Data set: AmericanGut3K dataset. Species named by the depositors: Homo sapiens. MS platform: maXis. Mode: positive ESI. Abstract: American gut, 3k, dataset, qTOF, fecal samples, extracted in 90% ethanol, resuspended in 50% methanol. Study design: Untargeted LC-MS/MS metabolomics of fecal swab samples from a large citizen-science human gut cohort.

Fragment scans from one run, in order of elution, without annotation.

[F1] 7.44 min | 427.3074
(111.079;6.71); (127.044;6.71); (140.055;8.50); (167.025;8.06); (171.140;6.93); (186.017;6.71); (264.111;9.84); (312.327;4.47); (354.334;5.59); (370.952;3.58); (380.303;4.70); (388.843;4.70); (406.065;7.39); (406.091;6.26); (407.344;4.47); (408.969;5.59); (411.739;7.39); (422.241;4.25); (425.183;6.71); (425.282;6.93); (425.319;4.47); (427.302;100.00)

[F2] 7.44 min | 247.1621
(116.966;12.17); (124.059;6.35); (124.087;100.00); (125.088;6.88); (148.093;7.14); (152.985;7.67); (184.111;11.38); (203.142;9.26); (206.139;5.55); (206.885;5.55); (212.140;20.37); (212.999;4.23); (220.833;8.73); (221.771;5.29); (223.148;8.47); (230.139;5.03); (231.155;8.20); (245.221;6.35); (247.166;12.70)

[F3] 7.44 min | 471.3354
(81.069;5.65); (184.876;4.63); (208.948;7.97); (255.115;5.65); (267.143;5.40); (279.050;7.97); (309.852;6.68); (398.229;4.11); (426.331;4.63); (440.789;7.97); (443.330;10.03); (445.030;6.68); (451.321;8.74); (465.917;4.88); (466.160;8.48); (471.332;100.00)

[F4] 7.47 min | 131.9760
(86.096;100.00); (87.101;19.69); (108.912;8.92)

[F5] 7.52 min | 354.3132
(79.019;9.49); (85.100;5.06); (95.014;18.36); (99.063;17.72); (107.052;20.25); (111.115;8.23); (113.077;7.59); (114.076;8.23); (117.074;16.46); (121.069;10.13); (127.095;10.44); (131.088;14.25); (135.080;7.91); (137.057;11.08); (137.101;8.86); (158.961;5.70); (185.188;8.23); (220.090;8.86); (295.275;12.02); (310.304;5.38); (311.186;6.96); (313.291;23.10); (314.281;8.54); (331.301;100.00); (332.301;12.98); (332.887;5.06); (333.295;8.86); (349.312;9.49); (352.357;12.98); (354.318;67.09)

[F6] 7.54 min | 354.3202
(75.025;12.33); (77.021;7.08); (81.016;4.79); (89.044;6.85); (95.013;9.36); (98.014;6.85); (99.062;5.94); (113.030;10.50); (113.078;6.39); (117.073;6.16); (131.091;16.66); (145.119;6.16); (146.068;6.85); (147.080;15.06); (167.113;5.25); (187.060;4.57); (195.079;6.39); (196.208;6.39); (220.178;6.39); (244.073;5.25); (251.278;14.38); (287.237;5.94); (305.934;7.99); (310.985;8.45); (313.290;18.95); (331.300;100.00); (331.783;8.91); (332.304;33.11); (335.184;4.79); (335.289;5.71); (339.191;4.79); (349.315;25.56); (350.321;10.50); (352.203;5.25); (352.225;7.53); (354.323;41.09)

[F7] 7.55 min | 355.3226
(77.004;9.45); (95.016;42.99); (97.047;7.62); (97.103;8.23); (101.043;9.75); (117.074;8.23); (127.091;7.62); (131.090;35.67); (143.088;11.28); (146.015;7.32); (147.082;20.73); (161.101;11.28); (225.255;11.58); (232.064;6.10); (234.196;9.75); (263.042;10.97); (313.293;36.89); (314.285;7.93); (329.281;8.84); (331.306;100.00); (332.312;17.38); (332.735;8.84); (333.285;9.15); (333.310;7.93); (338.347;5.49); (349.311;5.18); (351.098;5.49); (353.299;6.40); (355.323;16.16)

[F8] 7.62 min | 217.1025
(95.085;9.47); (175.036;8.58); (205.134;4.73); (217.106;100.00)

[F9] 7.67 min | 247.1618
(80.950;5.54); (124.086;100.00); (125.093;18.64); (130.067;5.54); (148.082;12.34); (165.119;5.54); (166.120;7.56); (189.116;17.63); (199.088;5.04); (206.148;13.35); (212.148;13.85); (213.142;8.56); (219.254;4.53); (219.808;4.53); (221.153;7.31); (224.155;13.85); (228.198;7.31); (242.890;5.29)

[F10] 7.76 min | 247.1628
(80.947;6.85); (83.085;9.04); (107.967;4.93); (124.086;100.00); (126.091;5.75); (134.982;9.86); (189.108;4.66); (191.046;12.33); (194.129;8.76); (203.140;18.08); (203.932;8.76); (206.141;5.75); (208.115;6.57); (212.150;9.86); (221.151;84.13); (222.144;8.50); (233.088;5.75); (238.883;7.12); (247.164;14.79)

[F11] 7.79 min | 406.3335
(149.138;100.00); (159.146;68.44); (207.206;71.04); (208.940;81.56); (286.127;65.78); (346.238;42.11); (359.245;65.78); (360.318;65.78); (365.112;73.70); (377.327;55.26); (382.800;47.37); (385.992;42.11); (390.274;57.89); (395.028;57.89); (404.306;47.37); (404.393;42.11)

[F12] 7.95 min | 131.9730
(86.096;100.00); (87.098;12.27); (118.911;4.09)

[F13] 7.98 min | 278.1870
(105.072;64.67); (108.960;30.50); (118.073;42.69); (125.059;41.48); (129.068;41.48); (149.023;29.29); (155.083;100.00); (156.089;47.57); (162.905;35.38); (164.057;20.74); (167.045;34.14); (191.081;37.81); (215.923;30.50); (217.096;51.24); (218.112;26.83); (233.118;43.91); (233.139;78.05); (235.140;29.29); (236.872;24.39)

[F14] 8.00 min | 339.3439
(84.087;19.73); (87.044;29.57); (97.103;42.96); (100.073;31.68); (123.123;28.87); (125.129;15.49); (143.145;17.60); (170.150;14.78); (181.953;11.97); (197.084;23.93); (205.199;16.90); (209.072;23.93); (223.197;25.34); (227.119;12.67); (228.217;14.78); (261.260;15.49); (265.249;19.01); (277.289;20.43); (282.157;19.73); (295.194;16.19); (304.798;22.52); (308.091;23.23); (321.307;83.78); (322.321;17.60); (333.213;23.93); (337.125;42.27); (337.254;21.84); (337.320;21.13); (339.345;100.00)

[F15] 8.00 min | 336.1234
(81.069;81.07); (83.019;59.43); (97.062;59.43); (100.075;64.86); (107.080;62.14); (121.103;81.07); (135.116;54.04); (191.137;64.86); (226.214;81.07); (230.114;100.00); (245.229;67.54); (254.247;56.75); (254.872;72.93); (296.297;72.93); (303.302;86.43); (320.294;54.04)

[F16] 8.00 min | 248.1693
(98.984;7.78); (100.970;6.39); (123.119;8.61); (124.086;100.00); (125.086;5.83); (148.086;28.05); (165.111;6.39); (194.141;11.66); (206.146;6.67); (212.143;29.44); (229.098;6.39)

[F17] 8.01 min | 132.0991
(86.096;100.00); (97.014;5.80); (115.958;10.63); (132.100;42.26)

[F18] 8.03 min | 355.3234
(75.025;17.20); (77.003;14.97); (79.021;7.01); (85.048;9.88); (93.035;9.23); (95.017;8.60); (97.103;7.96); (99.060;8.92); (113.076;8.28); (117.074;7.64); (131.089;19.42); (132.080;8.92); (145.104;7.01); (148.091;5.10); (154.097;10.51); (155.181;9.88); (159.124;6.69); (186.994;13.06); (196.158;8.60); (236.199;7.32); (252.284;12.42); (257.220;13.70); (301.258;8.60); (310.764;7.64); (313.291;39.16); (314.285;6.69); (326.822;9.23); (326.859;9.55); (331.303;100.00); (332.302;24.21); (340.357;10.83); (349.320;18.15); (350.318;7.96); (353.118;10.83); (353.166;8.60)

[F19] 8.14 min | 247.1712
(124.030;5.70); (124.087;100.00); (130.983;4.48); (148.090;7.33); (162.014;6.31); (194.135;6.93); (206.128;4.48); (207.144;6.31); (212.147;13.23); (212.797;9.17); (213.142;8.96); (219.125;5.70); (221.143;8.96); (222.146;5.29); (223.853;8.96); (233.170;7.74)

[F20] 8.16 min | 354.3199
(79.022;9.73); (84.043;7.57); (90.981;10.00); (95.015;12.16); (115.966;6.76); (124.086;4.86); (131.088;4.86); (139.076;7.03); (163.111;7.03); (165.097;6.49); (171.156;4.60); (218.876;9.46); (223.086;7.84); (233.115;4.60); (243.215;10.27); (253.281;11.08); (259.273;10.00); (284.292;10.27); (307.159;12.98); (310.316;8.65); (313.293;38.38); (314.199;8.38); (314.304;15.41); (323.367;10.54); (331.239;7.30); (331.301;100.00); (331.806;4.86); (332.302;29.47); (332.830;5.94); (334.215;5.40); (335.203;8.65); (349.314;41.09); (350.312;7.30); (352.177;5.14); (352.271;5.68); (354.319;56.20)

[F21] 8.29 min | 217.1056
(80.946;5.76); (120.928;6.27); (158.117;7.02); (181.158;7.02); (191.128;11.28); (200.171;6.77); (217.106;100.00)

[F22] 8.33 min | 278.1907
(84.960;6.57); (91.052;8.36); (117.069;9.55); (133.099;9.25); (141.073;8.65); (142.058;6.57); (149.022;8.06); (176.896;7.76); (191.086;9.55); (202.900;16.42); (215.045;8.36); (225.043;5.08); (233.127;13.43); (233.936;8.95); (234.026;8.06); (251.940;10.45); (253.303;9.55); (258.136;8.36); (278.191;100.00)

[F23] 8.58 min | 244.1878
(110.097;13.91); (148.089;9.56); (156.889;10.43); (161.077;12.61); (180.173;11.30); (191.876;9.56); (199.058;12.61); (201.988;8.69); (202.095;7.39); (210.918;13.48); (226.181;100.00); (238.915;9.13); (242.281;49.56)

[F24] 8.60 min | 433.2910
(87.049;12.77); (90.980;9.97); (98.983;100.00); (111.115;10.59); (116.056;10.28); (116.993;27.40); (142.041;6.23); (164.984;14.02); (165.079;6.85); (173.086;6.54); (179.029;7.48); (180.923;10.90); (194.997;7.48); (210.986;11.53); (213.011;18.69); (215.176;8.41); (215.989;10.90); (216.986;15.26); (217.121;11.83); (247.014;11.21); (250.014;7.16); (262.860;7.16); (266.141;9.03); (268.092;8.41); (281.109;28.04); (287.235;10.28); (291.856;12.14); (294.211;10.59); (303.174;9.97); (367.178;7.16); (376.185;7.48); (388.180;8.10); (417.941;7.16); (419.210;8.72); (427.264;10.59); (431.074;7.79)

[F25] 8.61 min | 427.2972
(84.091;100.00); (101.055;55.84); (155.990;46.53); (167.055;51.20); (182.157;65.12); (189.990;69.81); (190.902;41.87); (191.073;48.85); (206.985;69.81); (229.213;48.85); (243.220;65.12); (275.269;65.12); (361.843;65.12); (367.721;81.44); (368.024;48.85); (394.225;67.46); (394.301;65.12); (402.754;53.49); (425.069;86.08)

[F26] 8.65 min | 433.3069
(98.984;100.00); (116.994;7.87); (119.082;6.29); (131.084;5.62); (154.086;7.64); (157.131;8.54); (176.989;8.31); (178.997;8.76); (180.928;6.29); (180.998;5.84); (182.044;8.31); (194.969;6.52); (194.994;13.71); (197.012;24.72); (197.971;5.62); (213.006;27.42); (214.009;10.34); (214.986;19.32); (215.022;5.62); (217.196;5.62); (229.002;15.50); (231.014;13.49); (247.013;19.56); (250.999;6.74); (264.989;6.29); (267.058;6.29); (280.849;7.87); (283.081;8.09); (297.082;7.87); (331.138;6.74); (347.252;6.07); (376.173;7.64); (417.836;6.07); (430.311;5.84); (431.430;6.29); (433.307;96.39)

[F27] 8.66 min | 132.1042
(86.096;100.00); (97.010;8.33); (102.051;6.36); (113.968;5.26); (121.967;5.04); (132.102;49.12)

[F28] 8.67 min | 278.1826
(84.081;48.17); (91.054;72.21); (117.064;55.57); (129.079;81.45); (130.049;66.68); (155.088;90.73); (180.091;64.81); (190.077;51.87); (191.083;100.00); (192.007;64.81); (192.096;51.87); (202.076;31.49); (205.096;48.17); (218.112;66.68); (233.141;33.34); (234.128;38.89)

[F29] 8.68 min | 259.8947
(121.097;86.68); (137.095;76.64); (150.053;86.68); (175.043;90.01); (187.108;63.32); (199.170;96.67); (200.204;83.35); (207.137;53.33); (208.887;76.64); (219.874;66.65); (220.017;69.98); (231.027;66.65); (232.897;73.31); (235.923;63.32); (237.877;90.01); (242.274;73.31); (244.928;100.00); (258.094;83.35); (258.280;86.68)

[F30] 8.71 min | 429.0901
(117.092;10.60); (132.100;5.44); (140.961;7.17); (151.044;6.30); (155.104;6.02); (162.114;7.74); (163.115;7.74); (179.001;7.45); (194.996;6.59); (197.010;7.45); (198.981;7.45); (210.989;7.45); (214.187;9.17); (214.978;8.59); (219.214;4.58); (220.907;6.30); (223.039;6.59); (324.319;7.17); (352.375;8.31); (359.028;6.02); (375.277;5.16); (390.715;5.44); (398.097;6.59); (408.389;6.02); (413.201;6.88); (415.247;10.03); (427.304;100.00); (427.363;13.46)
